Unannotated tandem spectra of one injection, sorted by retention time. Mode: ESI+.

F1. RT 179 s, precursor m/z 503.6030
> '467.347','63'
> '455.044','81'
> '453.048','50'
> '437.032','27'
> '310.036','43'
> '303.962','24'
> '301.965','90'
> '299.968','66'
> '292.025','176'
> '274.014','28'
> '193.063','27'
> '192.059','364'
> '191.915','30'
> '191.066','90'
> '190.063','999'
> '189.920','32'
> '134.000','65'
> '102.091','47'
> '98.023','25'
> '86.096','26'
> '84.960','33'
> '84.081','32'

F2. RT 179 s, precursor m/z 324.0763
> '324.077','76'
> '313.070','50'
> '304.065','59'
> '302.004','84'
> '300.007','323'
> '282.041','72'
> '281.996','128'
> '264.031','244'
> '263.054','85'
> '246.020','94'
> '228.045','65'
> '227.046','237'
> '221.044','54'
> '219.064','70'
> '218.041','43'
> '192.059','130'
> '191.066','78'
> '190.062','999'
> '172.052','93'
> '134.000','98'
> '98.023','46'
> '57.070','78'

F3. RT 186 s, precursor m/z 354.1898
> '354.193','999'
> '336.181','905'
> '335.142','221'
> '319.152','371'
> '318.169','270'
> '317.136','185'
> '291.158','236'
> '272.022','267'
> '255.138','193'
> '226.107','182'
> '196.096','374'
> '193.122','274'
> '179.106','319'
> '177.127','351'
> '175.111','201'
> '161.096','331'
> '133.101','205'
> '124.039','306'
> '115.039','252'
> '99.044','243'
> '95.049','211'
> '87.044','325'

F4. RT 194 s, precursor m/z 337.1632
> '337.167','999'
> '319.153','520'
> '301.143','554'
> '283.132','354'
> '273.148','213'
> '255.137','386'
> '223.095','451'
> '205.085','470'
> '179.106','300'
> '179.070','237'
> '177.091','474'
> '175.075','172'
> '169.049','390'
> '161.096','299'
> '161.059','646'
> '149.096','320'
> '141.054','770'
> '123.044','548'
> '107.085','210'
> '99.044','171'
> '95.049','314'
> '93.070','374'

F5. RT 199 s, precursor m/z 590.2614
> '447.179','108'
> '425.167','39'
> '424.163','397'
> '407.155','96'
> '406.153','999'
> '405.160','82'
> '281.080','26'
> '276.075','108'
> '258.064','427'
> '240.054','54'
> '222.042','21'

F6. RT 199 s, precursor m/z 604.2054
> '422.120','53'
> '421.115','510'
> '420.097','999'
> '379.053','110'
> '378.050','585'
> '377.041','42'
> '360.040','27'
> '350.067','94'
> '345.015','26'
> '273.029','67'
> '230.982','25'
> '184.097','69'

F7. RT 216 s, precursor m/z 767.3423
> '396.170','114'
> '395.166','999'
> '378.160','52'
> '377.156','445'
> '360.149','126'
> '359.146','963'
> '276.128','88'
> '275.125','913'
> '125.021','111'

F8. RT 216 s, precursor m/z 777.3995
> '438.150','28'
> '423.238','34'
> '406.227','99'
> '405.224','669'
> '404.212','94'
> '403.210','73'
> '396.170','137'
> '395.167','999'
> '388.217','55'
> '387.213','355'
> '378.159','54'
> '377.156','429'
> '360.149','119'
> '359.146','920'
> '276.128','83'
> '275.125','864'
> '247.166','87'
> '125.021','95'

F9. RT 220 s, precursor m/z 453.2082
> '436.196','151'
> '435.194','999'
> '434.176','84'
> '421.222','139'
> '418.191','137'
> '417.187','904'
> '416.173','44'
> '403.209','199'
> '399.180','40'
> '392.211','55'
> '391.208','347'
> '389.191','48'
> '385.198','41'
> '373.198','68'
> '335.182','36'
> '333.167','222'
> '305.172','186'
> '289.177','88'
> '257.080','53'
> '198.113','58'
> '195.099','84'
> '165.088','59'

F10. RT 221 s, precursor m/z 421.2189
> '421.223','999'
> '404.212','76'
> '404.173','31'
> '403.209','545'
> '403.169','220'
> '402.200','27'
> '386.162','21'
> '385.199','15'
> '385.160','129'
> '379.053','44'
> '378.051','15'
> '363.108','17'
> '357.166','32'
> '341.172','33'
> '331.188','16'
> '320.191','58'
> '319.187','483'
> '273.146','15'
> '224.128','33'
> '206.117','45'
> '125.021','28'
> '86.096','26'

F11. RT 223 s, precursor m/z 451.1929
> '451.187','999'
> '434.182','46'
> '433.179','293'
> '419.208','28'
> '415.170','65'
> '414.227','16'
> '407.200','15'
> '405.187','22'
> '401.195','16'
> '397.162','13'
> '389.191','33'
> '371.180','12'
> '331.151','27'
> '321.167','53'
> '309.180','33'
> '308.171','12'
> '303.156','53'
> '277.177','22'
> '259.167','18'
> '254.101','18'
> '120.080','13'
> '86.096','20'

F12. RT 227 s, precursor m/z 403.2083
> '403.207','999'
> '386.175','41'
> '386.122','34'
> '385.171','321'
> '372.140','24'
> '318.134','26'
> '301.033','53'
> '263.162','36'
> '249.145','48'
> '248.170','56'
> '248.129','18'
> '247.166','570'
> '232.094','135'
> '206.117','20'
> '183.065','17'
> '179.031','27'
> '176.032','123'
> '165.088','34'
> '161.096','22'
> '86.096','224'
> '70.065','17'
> '69.070','19'

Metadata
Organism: Alternaria
Instrument: Q Exactive
Sample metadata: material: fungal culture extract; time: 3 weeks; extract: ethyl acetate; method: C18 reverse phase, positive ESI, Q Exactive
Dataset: Chemical and Genetic Fungal Diversity
Tags: LCMS, ALTERNARIA
